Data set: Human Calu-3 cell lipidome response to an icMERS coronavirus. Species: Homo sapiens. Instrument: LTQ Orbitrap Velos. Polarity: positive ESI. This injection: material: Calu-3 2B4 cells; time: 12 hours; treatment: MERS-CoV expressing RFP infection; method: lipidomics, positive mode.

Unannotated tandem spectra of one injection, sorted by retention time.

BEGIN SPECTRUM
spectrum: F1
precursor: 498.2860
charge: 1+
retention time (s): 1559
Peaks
217.006; 1000
480.399; 397
481.419; 209
438.369; 120
413.214; 101
454.329; 93
479.528; 68
463.488; 56
304.295; 51
409.099; 48
456.276; 45
490.138; 41
414.135; 40
417.190; 38
365.186; 31
460.094; 30
410.443; 29
387.326; 28
END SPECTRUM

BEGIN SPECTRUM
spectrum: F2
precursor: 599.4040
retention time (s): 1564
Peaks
220.177; 1000
219.174; 979
221.180; 393
128.953; 29
134.146; 23
163.112; 23
END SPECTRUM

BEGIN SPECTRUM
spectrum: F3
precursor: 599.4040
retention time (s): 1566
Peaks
220.095; 1000
219.128; 889
221.101; 421
582.375; 258
581.618; 189
526.427; 62
525.612; 35
591.083; 35
203.162; 27
204.126; 24
END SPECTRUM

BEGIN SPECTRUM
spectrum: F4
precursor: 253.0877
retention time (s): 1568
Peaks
235.172; 1000
195.013; 745
211.020; 681
192.983; 354
236.217; 303
59.057; 284
217.185; 222
196.129; 202
123.122; 123
138.174; 114
165.113; 85
111.097; 82
169.083; 80
207.225; 64
197.137; 61
151.186; 60
177.030; 57
155.071; 53
END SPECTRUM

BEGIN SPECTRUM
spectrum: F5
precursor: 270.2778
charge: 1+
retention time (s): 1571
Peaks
270.276; 1000
228.135; 217
88.000; 181
253.211; 102
252.311; 97
102.098; 83
130.098; 40
186.136; 39
116.116; 34
83.006; 32
135.074; 26
153.168; 25
121.141; 25
206.966; 25
200.232; 22
158.090; 20
167.040; 18
210.175; 16
END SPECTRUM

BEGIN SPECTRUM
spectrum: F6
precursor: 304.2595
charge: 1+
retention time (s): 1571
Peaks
286.289; 1000
287.119; 800
258.161; 379
269.156; 312
234.235; 305
247.282; 281
208.192; 181
285.272; 165
219.025; 163
204.105; 161
276.091; 149
160.104; 145
107.119; 143
182.209; 135
202.991; 124
196.070; 120
188.958; 113
229.199; 111
END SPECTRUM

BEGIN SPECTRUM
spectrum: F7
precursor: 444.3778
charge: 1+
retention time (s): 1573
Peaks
311.279; 1000
427.338; 257
426.379; 225
176.897; 170
428.111; 117
429.085; 73
384.281; 63
387.232; 34
304.340; 32
341.042; 29
398.273; 28
312.355; 27
325.398; 27
361.188; 24
388.182; 22
END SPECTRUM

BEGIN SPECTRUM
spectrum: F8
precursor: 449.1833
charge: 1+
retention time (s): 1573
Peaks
294.315; 1000
295.318; 283
243.018; 133
117.010; 128
147.020; 70
165.031; 31
197.057; 28
417.158; 26
361.096; 22
213.007; 21
END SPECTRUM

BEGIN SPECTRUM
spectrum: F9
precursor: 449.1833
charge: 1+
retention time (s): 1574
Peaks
243.005; 1000
294.307; 479
417.187; 288
295.331; 181
146.954; 73
431.375; 53
393.184; 44
164.992; 37
END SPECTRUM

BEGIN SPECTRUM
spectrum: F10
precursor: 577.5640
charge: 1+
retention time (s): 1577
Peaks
282.240; 1000
296.270; 951
308.281; 939
559.493; 511
560.461; 378
569.027; 326
517.395; 321
291.321; 198
561.395; 176
265.205; 147
270.300; 140
519.536; 139
515.979; 110
541.468; 101
522.414; 99
503.503; 74
518.445; 70
273.262; 68
END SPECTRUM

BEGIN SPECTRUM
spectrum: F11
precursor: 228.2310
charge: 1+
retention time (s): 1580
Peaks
211.127; 1000
193.072; 833
175.102; 355
210.126; 181
151.148; 48
97.092; 38
109.075; 29
95.096; 28
129.031; 23
END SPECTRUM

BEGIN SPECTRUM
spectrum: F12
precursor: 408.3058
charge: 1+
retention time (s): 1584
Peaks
250.157; 1000
221.126; 994
266.205; 767
362.417; 626
390.357; 602
391.372; 450
327.269; 318
249.136; 270
348.376; 234
406.319; 205
222.242; 160
220.117; 155
363.367; 138
349.346; 129
334.354; 110
248.116; 101
366.401; 80
389.403; 76
END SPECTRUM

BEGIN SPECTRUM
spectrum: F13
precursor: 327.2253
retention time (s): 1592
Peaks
309.309; 1000
251.021; 246
291.263; 114
267.090; 79
281.352; 47
255.214; 41
133.162; 39
271.221; 35
282.341; 33
239.166; 32
253.233; 31
175.023; 30
199.165; 25
137.095; 24
299.371; 24
87.996; 22
179.180; 22
181.113; 21
END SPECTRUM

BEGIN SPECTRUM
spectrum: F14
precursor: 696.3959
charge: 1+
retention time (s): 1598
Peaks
227.151; 1000
638.412; 817
171.049; 497
678.483; 277
679.534; 210
377.256; 133
637.393; 121
422.350; 68
463.324; 68
640.268; 58
504.316; 57
199.088; 56
321.282; 52
584.326; 43
490.413; 34
359.182; 32
431.362; 27
677.796; 27
END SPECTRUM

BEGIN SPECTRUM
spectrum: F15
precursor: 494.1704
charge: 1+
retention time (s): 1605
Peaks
476.357; 1000
475.354; 626
477.402; 220
436.385; 138
434.442; 88
339.377; 83
409.143; 65
459.430; 54
435.469; 45
486.464; 42
437.498; 41
347.285; 41
421.387; 40
445.225; 38
185.194; 37
328.245; 32
431.508; 27
231.215; 25
END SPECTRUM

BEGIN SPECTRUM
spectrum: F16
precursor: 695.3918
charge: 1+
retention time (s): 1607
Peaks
581.278; 1000
353.187; 935
637.340; 747
525.215; 297
165.031; 164
297.125; 105
449.240; 82
128.954; 73
658.302; 58
425.675; 51
628.960; 50
194.011; 49
367.871; 47
172.984; 46
450.249; 46
658.552; 42
103.860; 42
311.927; 41
END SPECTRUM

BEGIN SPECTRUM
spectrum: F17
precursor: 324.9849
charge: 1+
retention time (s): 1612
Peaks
307.250; 1000
289.352; 245
306.314; 231
137.087; 201
123.012; 175
308.265; 149
265.143; 135
267.202; 113
95.045; 107
249.232; 100
181.139; 85
179.208; 82
109.090; 78
163.177; 77
269.244; 75
165.130; 75
153.085; 71
111.055; 71
END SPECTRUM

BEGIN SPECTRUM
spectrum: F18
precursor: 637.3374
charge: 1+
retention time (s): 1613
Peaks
353.187; 1000
637.341; 997
581.285; 890
525.224; 231
581.211; 150
165.031; 135
297.125; 121
525.158; 78
241.062; 76
393.086; 61
229.099; 26
337.024; 23
239.083; 21
END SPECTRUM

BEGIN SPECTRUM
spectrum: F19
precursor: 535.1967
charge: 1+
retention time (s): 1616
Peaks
517.433; 1000
475.457; 318
477.407; 260
516.481; 198
489.434; 160
476.542; 144
499.421; 136
453.061; 135
518.440; 127
365.338; 118
503.500; 114
461.343; 110
450.114; 110
490.567; 103
451.189; 96
405.159; 87
419.276; 62
493.491; 60
END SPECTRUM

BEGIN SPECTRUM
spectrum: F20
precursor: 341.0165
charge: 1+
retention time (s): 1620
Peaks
325.035; 1000
323.300; 139
312.389; 116
326.048; 59
282.337; 40
267.327; 23
327.088; 23
209.090; 21
269.269; 20
END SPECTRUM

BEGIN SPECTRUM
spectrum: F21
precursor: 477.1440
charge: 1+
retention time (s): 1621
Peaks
459.409; 1000
460.400; 479
417.348; 271
458.517; 255
419.442; 200
441.481; 103
469.266; 93
442.516; 92
421.324; 81
305.315; 76
403.486; 67
391.305; 59
433.222; 58
361.303; 56
319.343; 53
440.513; 53
447.248; 51
194.107; 50
END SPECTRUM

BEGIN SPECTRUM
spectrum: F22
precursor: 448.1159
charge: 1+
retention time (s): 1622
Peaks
294.315; 1000
344.015; 247
362.025; 133
343.015; 108
342.017; 79
149.045; 67
361.025; 59
151.042; 35
150.044; 28
360.028; 26
327.984; 21
147.065; 21
END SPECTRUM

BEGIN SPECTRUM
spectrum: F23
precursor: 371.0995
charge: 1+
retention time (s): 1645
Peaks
195.036; 1000
116.968; 176
285.009; 141
355.069; 135
266.999; 120
268.949; 76
310.996; 68
329.007; 43
159.015; 28
353.043; 23
192.897; 23
END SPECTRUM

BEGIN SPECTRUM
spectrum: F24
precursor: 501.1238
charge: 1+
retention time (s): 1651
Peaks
483.436; 1000
443.389; 370
441.321; 331
445.311; 249
427.244; 247
484.311; 193
482.570; 182
413.334; 181
416.208; 175
425.267; 145
369.330; 136
453.365; 132
313.243; 112
398.373; 108
402.388; 107
385.141; 97
454.874; 95
456.653; 93
END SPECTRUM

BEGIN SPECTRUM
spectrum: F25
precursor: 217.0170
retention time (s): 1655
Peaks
157.008; 1000
199.028; 560
154.983; 460
172.978; 393
175.032; 123
175.990; 97
147.163; 67
189.190; 51
158.113; 49
135.059; 37
114.137; 36
133.002; 35
95.133; 32
111.104; 25
129.030; 25
115.013; 24
73.015; 23
END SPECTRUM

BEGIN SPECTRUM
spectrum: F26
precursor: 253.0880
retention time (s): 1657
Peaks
235.191; 1000
211.008; 678
195.016; 470
193.063; 232
236.218; 211
196.187; 173
207.182; 150
217.183; 110
169.114; 87
138.124; 87
197.066; 79
111.132; 64
178.207; 59
137.039; 59
175.038; 57
109.057; 57
151.073; 52
179.212; 43
END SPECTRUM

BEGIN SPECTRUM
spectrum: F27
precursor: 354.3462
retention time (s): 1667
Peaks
326.361; 1000
102.969; 925
336.329; 831
175.142; 547
337.336; 458
266.954; 228
295.302; 213
296.331; 87
310.288; 79
269.036; 78
294.365; 77
285.043; 62
312.235; 53
309.318; 51
123.150; 47
280.237; 45
95.085; 37
339.144; 37
END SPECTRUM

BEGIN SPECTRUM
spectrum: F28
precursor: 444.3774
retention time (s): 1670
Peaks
426.361; 1000
429.014; 577
300.309; 565
427.382; 395
325.306; 200
311.342; 150
388.182; 130
384.769; 126
340.878; 114
387.294; 72
326.301; 56
290.262; 50
398.362; 49
408.454; 47
400.853; 45
386.349; 45
301.058; 43
403.194; 41
END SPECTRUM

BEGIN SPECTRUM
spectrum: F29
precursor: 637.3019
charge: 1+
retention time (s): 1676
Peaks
581.241; 1000
637.303; 475
525.178; 363
393.086; 152
337.023; 59
469.116; 41
449.149; 24
END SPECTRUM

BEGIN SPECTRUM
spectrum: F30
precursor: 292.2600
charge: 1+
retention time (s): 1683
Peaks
274.229; 1000
275.237; 486
207.172; 155
166.211; 143
152.144; 88
231.999; 78
208.178; 78
142.055; 70
236.875; 68
233.119; 66
257.231; 61
164.101; 56
123.160; 54
258.079; 49
236.162; 47
180.066; 47
136.953; 44
153.047; 43
END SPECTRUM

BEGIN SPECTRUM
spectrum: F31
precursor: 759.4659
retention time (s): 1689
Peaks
524.301; 1000
630.237; 540
468.197; 251
184.032; 218
219.181; 160
605.595; 137
742.550; 124
715.270; 118
741.573; 109
217.054; 102
628.615; 96
674.126; 84
675.327; 80
685.658; 79
686.499; 68
281.072; 64
282.076; 61
699.593; 58
END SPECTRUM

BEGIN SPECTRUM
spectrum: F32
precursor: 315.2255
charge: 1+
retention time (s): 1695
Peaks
297.321; 1000
296.369; 964
116.997; 216
285.306; 114
298.328; 100
259.239; 99
255.178; 91
272.804; 90
287.315; 80
193.206; 73
213.176; 72
269.223; 67
257.190; 66
187.127; 64
215.067; 59
241.252; 58
203.140; 47
189.121; 46
END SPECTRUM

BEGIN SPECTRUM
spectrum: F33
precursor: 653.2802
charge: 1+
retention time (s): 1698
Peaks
597.222; 1000
369.162; 526
447.155; 162
541.173; 109
329.097; 22
385.155; 22
END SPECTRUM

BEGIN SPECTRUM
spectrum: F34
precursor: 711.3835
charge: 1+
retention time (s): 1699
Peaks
369.181; 1000
447.169; 362
181.026; 249
520.238; 174
128.953; 68
621.310; 64
521.247; 54
213.127; 48
682.148; 33
541.230; 33
244.847; 32
450.897; 32
208.167; 31
435.744; 30
579.944; 29
692.445; 29
227.910; 27
184.076; 27
END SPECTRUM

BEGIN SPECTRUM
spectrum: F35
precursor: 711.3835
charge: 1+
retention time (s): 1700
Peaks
653.287; 1000
369.189; 143
693.371; 34
447.301; 30
651.453; 27
597.439; 26
694.270; 23
613.593; 20
END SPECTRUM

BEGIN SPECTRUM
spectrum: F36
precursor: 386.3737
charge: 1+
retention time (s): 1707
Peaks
368.387; 1000
300.327; 127
325.334; 91
128.954; 82
350.378; 80
297.276; 68
296.331; 58
244.210; 54
160.910; 53
315.334; 51
END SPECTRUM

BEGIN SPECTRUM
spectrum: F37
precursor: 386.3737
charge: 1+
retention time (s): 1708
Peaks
368.378; 1000
369.348; 259
350.405; 82
326.244; 68
297.202; 35
304.348; 32
330.251; 29
328.271; 24
312.197; 24
358.256; 23
344.329; 22
END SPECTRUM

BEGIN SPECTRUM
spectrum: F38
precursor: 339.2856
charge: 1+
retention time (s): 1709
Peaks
339.283; 1000
321.216; 901
303.317; 268
265.222; 105
255.187; 100
322.370; 98
279.202; 92
109.054; 89
179.231; 86
283.230; 77
94.987; 71
163.076; 69
123.015; 68
227.173; 68
308.329; 60
150.853; 58
191.045; 58
177.067; 57
END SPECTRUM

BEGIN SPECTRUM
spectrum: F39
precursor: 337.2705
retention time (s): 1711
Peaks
319.346; 1000
307.374; 398
301.348; 224
151.080; 152
283.333; 151
295.157; 141
277.228; 121
123.060; 112
137.155; 85
235.163; 68
193.195; 66
207.190; 64
309.272; 63
165.097; 61
263.257; 50
109.126; 48
225.181; 48
239.246; 44
END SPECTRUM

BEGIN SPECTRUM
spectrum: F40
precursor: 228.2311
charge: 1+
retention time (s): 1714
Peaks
211.166; 1000
193.189; 684
210.080; 544
167.988; 288
128.146; 277
175.195; 241
88.086; 203
102.108; 151
170.175; 113
114.133; 73
115.026; 67
183.805; 62
123.121; 58
130.102; 51
96.997; 51
186.212; 49
100.101; 47
172.135; 42
END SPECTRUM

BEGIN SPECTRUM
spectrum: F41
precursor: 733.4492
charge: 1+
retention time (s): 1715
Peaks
184.073; 1000
185.077; 119
128.954; 31
414.797; 27
210.753; 24
297.036; 21
100.112; 20
END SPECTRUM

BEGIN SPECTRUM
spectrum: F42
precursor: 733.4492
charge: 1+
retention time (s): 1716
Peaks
184.011; 1000
716.492; 850
715.633; 385
647.955; 350
649.049; 303
698.657; 296
675.551; 294
689.445; 215
185.086; 153
673.439; 147
463.444; 140
676.573; 121
578.052; 120
687.654; 119
567.940; 111
677.523; 109
504.458; 105
694.994; 104
END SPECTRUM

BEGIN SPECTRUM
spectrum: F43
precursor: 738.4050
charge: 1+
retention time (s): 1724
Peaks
548.306; 1000
549.320; 235
720.495; 51
530.375; 49
213.030; 46
532.308; 44
721.482; 28
END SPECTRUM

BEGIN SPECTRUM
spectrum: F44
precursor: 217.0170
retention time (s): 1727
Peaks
157.049; 1000
199.035; 738
173.060; 458
154.953; 349
175.917; 189
174.979; 98
189.041; 91
181.088; 84
158.035; 83
199.833; 62
147.128; 57
111.020; 43
159.080; 40
95.085; 38
143.015; 38
115.035; 31
81.055; 31
128.940; 31
END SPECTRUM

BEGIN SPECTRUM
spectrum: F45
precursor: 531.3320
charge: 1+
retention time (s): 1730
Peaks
513.419; 1000
514.490; 447
473.404; 290
522.647; 196
471.445; 177
495.454; 170
446.240; 170
449.720; 138
447.047; 132
489.540; 119
472.552; 109
487.306; 97
485.445; 95
475.414; 91
445.508; 87
311.335; 83
410.253; 78
333.331; 76
END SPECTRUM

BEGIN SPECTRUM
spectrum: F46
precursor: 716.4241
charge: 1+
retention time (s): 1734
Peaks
410.211; 1000
207.067; 494
548.147; 372
660.419; 234
698.462; 115
604.406; 95
191.062; 86
508.361; 74
285.215; 73
699.477; 69
656.389; 39
189.222; 38
183.985; 37
510.275; 35
659.298; 32
270.312; 27
165.035; 24
341.211; 24
END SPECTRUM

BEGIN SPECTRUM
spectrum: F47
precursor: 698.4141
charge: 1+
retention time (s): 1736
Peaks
642.365; 1000
508.321; 343
452.238; 264
586.413; 104
191.075; 57
283.309; 34
600.595; 28
680.483; 27
681.582; 24
643.316; 23
640.655; 23
END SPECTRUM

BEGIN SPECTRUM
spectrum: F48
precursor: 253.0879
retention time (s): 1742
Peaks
235.175; 1000
211.059; 620
195.091; 580
193.038; 429
59.037; 335
236.275; 217
196.156; 185
217.207; 171
139.101; 142
164.993; 99
176.988; 95
138.155; 92
169.029; 72
178.187; 69
97.087; 59
123.076; 56
197.135; 51
178.970; 49
END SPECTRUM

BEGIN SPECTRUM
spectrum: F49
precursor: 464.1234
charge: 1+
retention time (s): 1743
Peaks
446.412; 1000
445.487; 804
447.347; 500
404.363; 293
306.350; 233
427.484; 130
407.399; 117
251.285; 113
406.384; 108
151.139; 94
420.426; 93
432.531; 90
405.432; 86
277.309; 83
375.397; 81
239.246; 79
313.320; 75
310.295; 71
END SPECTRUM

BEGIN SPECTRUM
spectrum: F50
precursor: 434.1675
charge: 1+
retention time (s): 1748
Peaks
237.079; 1000
163.060; 120
385.115; 24
END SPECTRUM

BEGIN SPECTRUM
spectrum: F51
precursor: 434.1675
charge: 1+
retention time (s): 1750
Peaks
385.150; 1000
237.080; 348
417.166; 196
415.456; 23
END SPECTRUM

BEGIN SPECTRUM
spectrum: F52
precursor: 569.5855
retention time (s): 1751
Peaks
285.298; 1000
284.294; 530
286.301; 495
128.953; 35
164.920; 34
162.884; 22
END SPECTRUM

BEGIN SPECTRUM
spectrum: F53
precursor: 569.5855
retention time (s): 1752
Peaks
285.285; 1000
284.305; 518
286.268; 498
END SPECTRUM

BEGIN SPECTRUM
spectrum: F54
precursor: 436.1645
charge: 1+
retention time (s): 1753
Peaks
239.076; 1000
237.079; 904
238.079; 298
163.060; 164
128.953; 87
165.056; 68
184.073; 47
387.117; 42
123.117; 40
404.363; 39
124.999; 35
148.026; 35
98.984; 34
137.132; 30
377.338; 28
315.056; 26
170.853; 26
234.913; 23
END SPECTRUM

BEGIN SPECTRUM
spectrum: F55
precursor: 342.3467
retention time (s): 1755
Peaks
324.325; 1000
282.315; 515
300.325; 44
325.987; 40
326.986; 34
298.309; 32
END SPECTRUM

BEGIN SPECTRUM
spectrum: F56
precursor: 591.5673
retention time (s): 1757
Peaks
307.323; 1000
573.468; 724
574.472; 685
308.287; 656
306.249; 606
531.348; 271
506.245; 171
507.213; 148
532.309; 145
510.116; 126
533.396; 120
560.626; 104
517.454; 92
534.457; 81
575.387; 76
479.553; 65
529.649; 65
205.031; 65
END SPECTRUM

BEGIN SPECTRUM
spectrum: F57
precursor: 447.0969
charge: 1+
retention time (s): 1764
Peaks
431.133; 1000
429.318; 701
289.100; 315
141.091; 291
307.218; 221
430.363; 210
387.285; 171
428.381; 151
391.355; 95
99.040; 91
406.320; 91
389.458; 82
343.048; 69
364.951; 60
223.159; 59
411.316; 57
253.248; 56
388.674; 52
END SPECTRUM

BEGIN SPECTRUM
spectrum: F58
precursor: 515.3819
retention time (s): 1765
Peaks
497.325; 1000
455.209; 368
430.248; 361
498.296; 311
459.302; 249
457.344; 209
441.353; 206
483.484; 130
479.547; 117
431.440; 113
456.451; 106
427.439; 101
209.039; 94
345.168; 93
325.334; 90
395.394; 86
399.310; 83
122.925; 83
END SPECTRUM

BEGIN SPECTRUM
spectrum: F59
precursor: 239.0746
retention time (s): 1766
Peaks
221.179; 1000
133.053; 294
182.127; 250
196.038; 226
222.161; 165
196.977; 159
203.158; 153
193.141; 132
138.132; 96
181.097; 89
153.082; 74
177.105; 66
179.107; 66
151.111; 66
89.064; 56
111.047; 54
195.081; 53
165.106; 44
END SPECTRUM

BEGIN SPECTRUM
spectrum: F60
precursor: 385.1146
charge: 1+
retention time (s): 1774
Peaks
163.060; 1000
164.060; 435
282.051; 347
300.061; 181
181.071; 141
281.050; 139
149.045; 89
328.258; 82
299.060; 74
182.071; 69
298.046; 55
368.388; 49
238.079; 41
150.044; 39
147.065; 30
237.079; 30
END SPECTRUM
